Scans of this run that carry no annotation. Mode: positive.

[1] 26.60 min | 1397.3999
601.3264 [332]
631.3605 [162]
677.5922 [259]
823.5869 [289]
850.7922 [999]
1330.3199 [349]
1371.0610 [322]

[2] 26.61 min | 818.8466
268.3380 [399]
551.5463 [792]
552.1842 [999]
605.6375 [175]

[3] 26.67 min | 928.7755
504.4462 [168]
616.2400 [97]
643.7264 [210]
645.7038 [116]
646.5753 [118]
664.6257 [253]
868.6213 [163]
869.8423 [139]
910.7803 [999]
911.8510 [87]

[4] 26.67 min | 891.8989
341.7002 [999]
605.7986 [893]
606.4434 [289]
767.8055 [22]

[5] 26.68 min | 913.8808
341.3909 [32]
627.6900 [51]
840.9635 [19]
841.9886 [5]
895.9957 [18]
897.0136 [18]
913.8916 [999]

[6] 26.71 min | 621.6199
225.2263 [96]
266.3271 [258]
281.2313 [143]
309.2592 [130]
322.3661 [375]
338.3400 [732]
551.5632 [207]
552.6243 [116]
603.6165 [999]
604.6132 [176]

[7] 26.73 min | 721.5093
184.0850 [511]
364.3411 [201]
397.3369 [264]
437.3065 [238]
597.5800 [175]
639.7700 [164]
661.5715 [999]
663.5525 [425]
702.7673 [854]
703.8098 [326]

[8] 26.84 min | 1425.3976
355.1002 [440]
429.0379 [560]
547.9589 [489]
577.7123 [283]
822.5784 [215]
850.2789 [999]
1369.7052 [342]
1371.2119 [467]
1407.7340 [182]
1408.5403 [274]

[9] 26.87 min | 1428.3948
355.0699 [127]
356.2462 [322]
576.5693 [283]
833.0662 [103]
851.6353 [281]
991.2407 [298]
1346.1953 [96]
1367.4514 [279]
1383.0460 [999]
1411.1862 [470]

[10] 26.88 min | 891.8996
341.6924 [999]
605.7045 [739]
606.3342 [434]

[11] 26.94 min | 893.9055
268.3010 [76]
338.3069 [158]
339.3103 [132]
341.3540 [999]
342.3573 [948]
343.3604 [250]
605.6003 [236]
606.6036 [777]
607.6073 [575]
893.9087 [77]

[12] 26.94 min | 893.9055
342.4150 [264]
343.4163 [30]
605.7833 [277]
606.9272 [999]
607.7418 [139]

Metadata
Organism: Homo sapiens
MS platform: LTQ Orbitrap Velos
Time: 48 h
Treatment: viral protein NSP10 plasmid
Strain: HEK293T
Material: cells
Study: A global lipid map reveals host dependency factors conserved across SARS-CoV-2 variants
